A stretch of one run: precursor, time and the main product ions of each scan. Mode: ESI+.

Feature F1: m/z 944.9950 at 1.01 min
strong (>30%): 944.989 265.187 114.098 868.892 646.688 728.654 914.422 504.789 710.281 296.823

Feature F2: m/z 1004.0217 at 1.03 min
strong (>30%): 943.988
medium (5-30%): 944.993 946.006 945.011 761.802 797.641 402.814 205.055 925.141 695.724

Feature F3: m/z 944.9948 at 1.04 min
strong (>30%): 944.990 777.774 253.219 828.383
medium (5-30%): 192.061 927.137 871.889 209.080 657.001 796.816

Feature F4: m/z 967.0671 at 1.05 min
strong (>30%): 922.003
medium (5-30%): 921.873 923.030 937.547 923.086 359.939 519.803 556.879 890.951 616.546

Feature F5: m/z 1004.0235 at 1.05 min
strong (>30%): 943.988
medium (5-30%): 944.992 909.757 944.087 766.116 944.926 237.083 908.127 664.624 943.112

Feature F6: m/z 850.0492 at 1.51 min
strong (>30%): 807.999
medium (5-30%): 809.009 366.729 613.046 808.943 158.967 808.129 403.999 710.577 337.108

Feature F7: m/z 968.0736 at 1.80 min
strong (>30%): 922.002
medium (5-30%): 923.027 892.079 728.992 606.180 644.259 515.231 804.984 223.092 530.961

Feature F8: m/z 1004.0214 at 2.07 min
strong (>30%): 943.991 944.996
medium (5-30%): 945.994 175.040 690.808 504.905 653.810 944.113 678.668 188.060

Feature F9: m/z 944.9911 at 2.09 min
strong (>30%): 944.996 924.815 500.805 284.753 425.486 666.677 746.132 622.111 758.181 655.835

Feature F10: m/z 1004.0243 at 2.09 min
strong (>30%): 943.998
medium (5-30%): 945.005 584.381 250.160 301.171 304.246 96.012 680.907 622.047 787.099

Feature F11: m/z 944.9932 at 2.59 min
strong (>30%): 944.985 587.817 693.790 760.986 799.636 886.430 660.956
medium (5-30%): 774.961 592.830 752.739

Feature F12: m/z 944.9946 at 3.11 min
strong (>30%): 944.987
medium (5-30%): 377.225 898.526 841.461 374.116 659.184 607.742 717.829 777.763 308.232

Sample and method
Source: Mus musculus
Instrument: maXis
This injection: method: extraction methanol-water (1:1); C18 positive ESI; genotype: germ free; extract: methanol-water (1:1); sex: female; health: healthy
Data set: 3D Germ Free and Specific Pathogen Free Mice
Tags: mouse
